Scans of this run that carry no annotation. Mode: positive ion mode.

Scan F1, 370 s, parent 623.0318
289.932 6
291.925 4
331.944 8
351.949 8
393.963 16
413.971 11
415.967 13
452.335 11
455.981 15
457.976 7
475.990 17
477.985 36
540.004 90
541.005 10
558.016 23
623.032 100

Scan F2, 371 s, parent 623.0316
125.967 5
289.934 5
331.943 9
351.948 8
373.957 5
393.962 16
413.972 11
415.966 14
455.983 13
457.980 5
475.989 14
477.986 27
540.004 85
541.004 8
558.014 28
623.032 100

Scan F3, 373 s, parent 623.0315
289.931 4
331.944 11
341.197 8
343.213 4
351.951 7
393.962 15
413.972 12
415.967 10
452.328 5
455.983 14
457.979 5
475.988 15
477.986 31
540.004 86
541.006 8
558.013 24
623.033 100

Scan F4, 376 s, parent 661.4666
175.088 8
209.098 11
219.119 8
247.115 52
248.121 16
251.110 21
251.162 15
261.131 100
262.136 15
265.127 12
295.140 35
332.223 7
333.227 8
365.223 13
375.297 26
376.300 29
393.305 14
394.312 24
505.347 16
561.375 21
659.441 19
661.466 27

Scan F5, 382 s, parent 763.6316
144.079 4
236.134 20
263.224 4
480.365 7
482.381 12
498.376 36
499.377 10
500.392 65
501.395 18
502.404 5
575.502 55
576.507 29
577.512 6
672.529 25
673.531 62
674.534 13
685.561 5
686.565 10
759.597 6
760.601 48
761.605 14
763.631 100

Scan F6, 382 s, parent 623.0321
331.945 9
351.951 6
393.963 18
413.970 10
415.967 11
455.982 14
457.979 5
475.989 17
477.984 28
540.004 81
541.006 12
558.014 29
623.032 100

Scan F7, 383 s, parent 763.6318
236.134 25
237.138 5
263.223 4
480.363 12
482.381 9
498.376 34
499.378 12
500.391 76
501.395 21
502.399 5
575.502 54
576.506 25
577.510 6
672.527 21
673.530 54
674.533 11
685.566 5
686.557 9
759.596 5
760.601 42
761.609 11
763.630 100

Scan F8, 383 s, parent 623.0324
289.933 5
331.945 6
351.951 7
353.948 4
373.959 4
393.963 15
413.970 10
415.965 12
455.983 17
457.980 6
475.990 15
477.985 32
540.003 83
541.007 8
558.015 27
623.032 100

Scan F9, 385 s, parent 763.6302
144.078 4
236.134 22
350.259 4
480.365 8
481.369 4
482.380 8
498.376 31
499.383 8
500.392 60
501.397 20
575.502 50
576.506 26
577.508 6
672.527 20
673.530 46
674.534 9
685.555 4
686.562 9
759.597 3
760.602 39
761.604 11
763.630 100

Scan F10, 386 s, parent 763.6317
95.057 3
144.078 4
236.134 24
237.136 4
239.220 3
337.269 3
480.366 8
482.379 12
498.374 39
499.379 10
500.391 66
501.396 19
575.502 44
576.505 25
577.511 5
672.527 17
673.531 45
674.533 8
686.563 6
760.601 39
761.607 10
763.632 100

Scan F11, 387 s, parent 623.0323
269.922 4
289.934 4
331.945 6
351.949 6
393.961 16
395.963 4
413.972 9
415.966 9
455.984 15
457.981 5
475.989 14
477.986 31
540.003 80
541.005 9
558.015 28
623.031 100

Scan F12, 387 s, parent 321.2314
95.058 10
107.058 10
109.038 24
119.059 5
123.056 78
124.059 6
135.056 17
137.110 5
145.076 5
147.096 6
149.072 11
179.122 100
180.128 7
187.126 8
247.151 7
248.152 6
261.205 5
265.165 96
266.170 8
303.218 13
319.174 5
321.229 71

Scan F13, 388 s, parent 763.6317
144.081 4
236.133 20
237.137 3
350.260 3
480.365 9
482.380 10
498.377 36
499.380 13
500.391 63
501.396 17
502.399 3
575.502 43
576.506 22
577.507 5
672.528 14
673.531 34
674.536 9
686.566 5
759.600 4
760.603 36
761.606 9
763.631 100

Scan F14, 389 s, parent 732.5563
144.079 5
162.091 2
184.054 40
236.134 33
237.138 2
456.363 14
457.367 3
474.375 100
475.378 21
480.365 11
498.376 40
499.380 9
732.563 3

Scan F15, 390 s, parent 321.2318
93.040 3
95.057 7
107.057 4
109.038 10
109.075 5
119.058 5
121.075 6
123.055 100
124.059 10
135.057 9
135.092 3
137.072 8
139.087 3
149.074 5
161.112 4
179.123 17
247.154 6
265.166 71
266.169 10
279.181 4
303.220 7
321.230 47

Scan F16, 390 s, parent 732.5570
144.079 5
162.091 2
184.054 46
185.057 3
236.134 29
237.138 2
456.364 14
457.367 3
474.375 100
475.378 20
480.365 12
481.367 3
498.376 39
499.377 7
732.557 3

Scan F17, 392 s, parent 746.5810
184.054 100
205.177 8
259.227 19
260.233 7
272.243 31
273.249 7
276.256 47
277.242 21
278.243 7
282.266 18
294.268 48
295.269 11
382.322 8
530.489 14
531.490 8
548.501 32
549.505 17
561.482 10
566.512 59
567.515 26
657.508 11
744.579 17

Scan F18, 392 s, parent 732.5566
144.079 5
162.091 2
184.054 41
185.056 3
236.134 32
237.138 3
456.364 14
457.369 3
474.375 100
475.378 20
480.365 11
481.366 3
498.376 39
499.380 8
732.560 4

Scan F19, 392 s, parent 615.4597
301.202 2
317.197 12
318.200 2
319.214 10
320.213 3
321.233 9
322.237 2
335.209 56
336.211 13
337.220 3
595.430 5
596.438 3
597.447 2
613.444 19
615.458 100

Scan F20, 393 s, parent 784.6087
184.054 100
185.057 7
207.980 2
697.540 53
698.545 22
699.547 6
710.573 7
711.574 4
782.577 8
784.610 35

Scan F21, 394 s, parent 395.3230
69.038 5
109.074 7
157.080 10
169.078 6
181.080 6
183.097 14
185.113 9
195.098 10
197.113 13
199.130 6
209.116 10
223.131 17
224.137 5
225.148 11
235.134 17
236.137 5
249.149 51
250.156 45
251.162 15
375.296 100
376.300 28
377.306 9

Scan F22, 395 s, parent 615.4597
123.018 2
179.123 5
223.046 2
225.028 2
284.997 2
317.199 5
319.212 2
321.232 18
322.236 2
333.196 2
335.210 39
336.212 13
337.217 5
355.067 2
356.065 3
357.054 2
365.103 3
597.456 2
612.426 2
612.471 2
613.440 8
615.459 100

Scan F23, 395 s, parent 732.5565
144.079 5
162.091 2
184.053 41
185.057 3
236.134 29
456.364 14
457.368 3
474.375 100
475.378 21
480.364 12
481.371 2
498.376 39
499.380 8
730.480 3
730.978 2
732.554 3

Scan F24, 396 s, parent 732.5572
144.079 5
162.091 3
184.054 39
185.058 2
236.133 31
237.136 2
456.364 14
457.366 3
474.375 100
475.378 20
480.365 12
481.367 2
498.376 38
499.379 9
730.478 4
730.984 3
732.553 2

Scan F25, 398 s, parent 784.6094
146.960 3
184.054 100
185.056 6
207.980 4
576.505 3
598.490 3
697.538 46
698.543 23
699.548 5
710.571 7
711.573 3
722.481 3
781.559 3
782.573 8
784.608 35

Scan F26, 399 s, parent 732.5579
144.079 5
162.090 2
184.053 29
236.133 31
237.137 2
456.363 14
457.370 3
474.375 100
475.378 18
480.363 10
481.365 3
498.376 38
499.379 8

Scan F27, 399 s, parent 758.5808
184.054 100
185.057 7
500.392 3
575.502 2
671.524 19
672.527 10
673.531 2
684.555 3
758.587 17

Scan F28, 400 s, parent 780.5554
86.067 5
124.975 2
146.959 31
184.054 100
185.057 6
207.981 5
499.378 3
575.502 10
576.508 5
597.485 26
598.489 11
599.494 3
697.540 15
698.540 5
710.570 2
721.482 19
722.484 9
780.555 28

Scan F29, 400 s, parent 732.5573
144.079 4
184.054 25
236.133 30
237.138 3
456.364 14
457.366 3
474.375 100
475.378 19
480.366 10
481.368 3
498.376 38
499.379 7

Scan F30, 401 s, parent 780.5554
86.067 5
146.959 43
184.054 100
185.057 6
207.980 4
465.237 3
498.378 3
575.502 16
576.509 7
597.485 34
598.486 14
599.490 4
697.541 15
698.542 6
710.570 2
721.480 31
722.485 14
723.484 4
780.554 43

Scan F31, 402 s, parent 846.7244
146.957 4
184.054 7
236.135 7
365.097 2
498.379 10
499.377 4
500.379 2
566.475 3
575.502 3
584.487 15
585.490 7
586.500 5
587.505 3
597.481 4
721.478 4
722.485 2
736.614 2
780.555 14
781.562 6
782.563 2
844.561 2
846.723 100

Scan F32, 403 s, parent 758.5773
184.054 100
185.057 6
671.524 10
672.528 5
758.583 12

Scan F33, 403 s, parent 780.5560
86.067 5
146.959 40
184.054 100
185.057 6
207.981 4
465.231 3
498.377 2
499.379 2
575.502 14
576.508 5
597.485 34
598.489 15
599.494 4
697.540 11
698.545 4
710.571 2
721.480 30
722.484 15
723.486 3
780.556 40

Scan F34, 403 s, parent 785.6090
146.959 3
184.054 100
185.057 5
207.981 3
599.496 3
697.539 16
698.542 7
710.574 2
782.567 6
783.573 3
785.608 6

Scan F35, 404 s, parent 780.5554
86.067 4
146.959 36
184.054 100
185.058 4
207.981 3
465.234 2
575.502 14
576.506 6
577.510 2
597.485 31
598.489 14
599.494 3
697.538 10
698.545 3
721.481 27
722.483 12
723.487 3
780.555 38

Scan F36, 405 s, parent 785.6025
146.959 3
184.054 100
185.057 6
599.494 2
697.540 12
698.542 5
782.569 6
785.604 5

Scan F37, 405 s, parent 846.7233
146.958 6
184.054 6
236.133 4
365.099 3
480.359 3
498.377 13
499.379 4
500.393 2
566.484 2
575.503 3
584.488 19
585.495 6
586.504 9
587.515 2
597.485 5
598.479 2
721.475 4
722.481 3
756.623 2
780.553 15
781.551 5
846.723 100

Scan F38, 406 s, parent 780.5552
86.067 3
124.975 2
146.959 34
184.054 100
185.057 4
207.979 2
465.233 2
575.502 11
576.504 4
597.484 28
598.489 11
599.491 3
697.539 8
698.543 3
721.480 22
722.483 10
723.485 2
780.554 28

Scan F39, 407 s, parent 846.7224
144.078 2
146.959 2
184.053 4
236.133 7
480.366 4
481.363 3
498.377 16
499.380 4
566.484 2
575.505 3
584.490 20
585.490 6
586.505 7
587.508 2
597.484 4
598.487 2
721.481 8
722.477 3
736.623 2
780.559 10
781.556 6
846.723 100

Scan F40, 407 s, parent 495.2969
105.043 1
132.074 1
144.077 1
154.987 2
162.091 1
173.998 1
200.109 1
236.134 23
237.137 2
337.264 1
362.191 1
363.194 1
480.360 3
481.367 1
493.316 1
495.297 100

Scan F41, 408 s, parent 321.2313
95.056 3
107.059 5
109.039 10
109.073 2
119.059 3
121.074 2
123.055 49
124.060 4
133.077 2
135.057 8
135.093 3
137.074 4
145.079 2
147.095 2
179.123 100
180.127 10
193.141 4
205.142 2
265.166 36
266.170 4
303.224 2
321.231 33

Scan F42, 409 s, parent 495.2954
95.058 2
133.078 2
135.093 2
144.079 5
184.054 4
236.133 100
237.137 6
325.164 3
337.261 3
339.171 2
480.369 14
481.364 5
493.235 4
493.359 4
493.393 2
495.294 10

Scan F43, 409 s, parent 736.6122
144.079 2
162.091 1
184.054 1
236.134 14
237.137 1
456.365 6
457.368 2
474.376 39
475.379 12
476.382 2
480.365 5
481.368 1
498.376 15
499.380 5
736.612 100

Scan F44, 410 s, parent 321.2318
95.056 2
109.038 6
123.055 19
135.056 4
179.123 100
180.126 10
193.140 3
265.166 8
303.218 2
321.232 21

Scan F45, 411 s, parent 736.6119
144.079 2
162.090 1
184.053 1
236.134 13
237.136 1
456.364 6
457.367 2
474.375 37
475.379 11
476.381 2
480.364 4
481.367 1
498.376 14
499.380 4
500.381 1
733.549 1
736.612 100

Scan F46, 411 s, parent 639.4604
301.202 8
302.213 2
319.213 100
320.217 30
321.230 19
322.237 4
343.215 43
344.218 10
473.352 10

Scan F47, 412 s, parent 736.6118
144.079 2
236.134 14
237.137 2
456.364 6
457.368 2
474.375 38
475.379 12
476.380 2
480.365 4
481.368 1
498.375 15
499.379 5
500.383 1
733.545 1
736.611 100

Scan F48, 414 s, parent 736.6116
144.079 2
162.091 1
236.134 13
237.137 1
456.364 6
457.366 2
474.375 38
475.378 11
476.380 2
480.364 4
481.368 1
498.376 14
499.380 5
736.611 100

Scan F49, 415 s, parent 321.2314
95.055 2
109.038 12
121.074 4
123.055 35
133.075 2
135.057 7
137.072 3
179.123 100
180.126 10
181.131 2
187.133 2
193.140 5
265.164 21
266.172 3
303.218 4
321.232 23

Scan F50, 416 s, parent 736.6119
144.079 2
162.090 1
236.134 13
237.137 1
456.364 6
457.367 2
474.375 39
475.379 11
476.381 2
480.365 5
481.366 1
498.375 14
499.379 5
736.611 100

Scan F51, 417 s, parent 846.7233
146.957 2
184.054 2
236.134 4
365.095 3
480.368 5
498.376 12
499.379 4
566.478 3
584.487 20
585.491 7
586.509 5
587.508 3
597.486 6
598.487 3
721.477 5
722.487 3
736.613 2
755.618 2
780.556 12
781.562 6
782.564 2
846.725 100

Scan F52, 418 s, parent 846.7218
146.959 5
184.052 4
236.133 6
261.208 2
365.098 4
480.362 3
498.378 9
499.380 4
500.389 2
568.487 2
584.487 22
585.487 5
586.505 6
587.516 2
597.487 7
598.495 2
671.526 2
721.476 5
722.478 2
780.555 11
781.558 5
846.722 100

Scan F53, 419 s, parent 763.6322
124.975 3
144.079 3
184.054 100
185.057 29
186.058 11
236.134 22
480.366 7
482.380 9
498.376 31
499.379 9
500.391 54
501.394 15
502.396 3
575.502 12
576.505 6
672.525 5
673.531 12
674.534 3
686.562 3
760.593 15
761.600 4
763.630 82

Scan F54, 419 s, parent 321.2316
93.041 5
95.057 7
107.058 5
109.038 8
121.075 6
123.055 58
124.059 8
135.057 8
137.072 7
149.073 4
159.094 2
173.111 3
179.123 100
180.125 12
187.131 3
265.166 42
266.171 6
279.180 4
303.220 6
319.157 2
319.290 3
321.231 44

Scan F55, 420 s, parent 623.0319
277.204 4
331.945 9
373.954 4
393.965 22
395.957 4
413.969 12
415.966 12
455.983 15
457.976 5
475.990 16
477.984 36
540.004 84
541.004 8
558.014 27
623.032 100

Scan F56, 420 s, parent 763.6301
86.068 2
184.054 100
185.057 28
186.059 11
236.133 19
480.364 8
481.366 2
482.379 9
483.385 2
498.375 29
499.377 9
500.391 57
501.395 17
502.400 3
575.502 11
576.506 5
672.526 5
673.531 8
674.538 2
760.594 17
761.598 5
763.631 82

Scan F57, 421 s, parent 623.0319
277.201 6
289.930 6
290.915 4
331.942 12
351.954 6
373.953 4
393.964 20
413.970 9
415.965 11
455.982 14
457.979 5
475.990 14
477.985 32
540.003 79
541.005 7
558.013 25
559.015 5
623.032 100

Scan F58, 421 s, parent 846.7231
146.960 4
184.052 2
236.133 8
365.098 4
480.361 4
498.378 14
499.380 4
566.485 2
575.507 5
584.489 19
585.493 10
586.497 6
587.496 2
597.497 6
598.490 2
599.502 2
721.485 3
722.481 4
755.616 2
780.553 15
781.559 6
846.724 100

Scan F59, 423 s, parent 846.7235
107.057 2
146.960 5
184.053 5
236.134 8
480.364 2
498.372 13
499.382 3
566.475 3
575.497 3
584.488 23
585.489 7
586.500 8
587.490 2
597.487 9
598.489 2
721.479 8
722.479 2
780.555 13
781.563 6
843.553 1
843.688 1
846.722 100

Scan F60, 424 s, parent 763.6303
144.079 3
184.054 100
185.057 26
186.059 13
236.133 23
237.136 3
480.363 9
482.380 9
483.381 3
498.376 34
499.377 9
500.392 63
501.395 17
502.400 4
575.503 13
576.505 6
577.505 3
672.523 5
673.529 11
760.596 15
761.601 5
763.631 85

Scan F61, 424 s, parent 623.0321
289.931 7
329.951 4
331.944 8
351.950 7
393.963 17
413.971 9
415.964 11
455.981 12
475.989 19
477.986 30
540.003 81
541.007 7
558.014 30
623.031 100

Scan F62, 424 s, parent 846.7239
144.079 3
146.961 4
184.054 4
236.133 3
365.102 2
480.362 2
498.376 13
499.380 2
566.479 3
575.508 2
584.486 18
585.491 8
586.503 6
587.497 2
597.490 5
598.481 2
721.480 5
758.597 2
780.554 14
781.558 6
844.693 2
846.724 100

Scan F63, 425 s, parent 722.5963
84.050 9
120.941 10
130.063 14
222.117 13
236.134 9
263.225 9
276.257 9
442.349 6
460.360 53
461.363 18
484.359 14
498.380 6
578.516 10
599.506 31
600.506 20
601.519 10
621.488 48
622.490 31
623.495 13
719.457 19
720.468 9
722.597 100

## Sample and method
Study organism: Several mushrooms species
MS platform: impact HD
This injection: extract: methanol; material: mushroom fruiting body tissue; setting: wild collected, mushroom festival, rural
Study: Mount Pisgah Mushrooms 2019 Samples
Tags: Mushrooms, Mount Pisgah
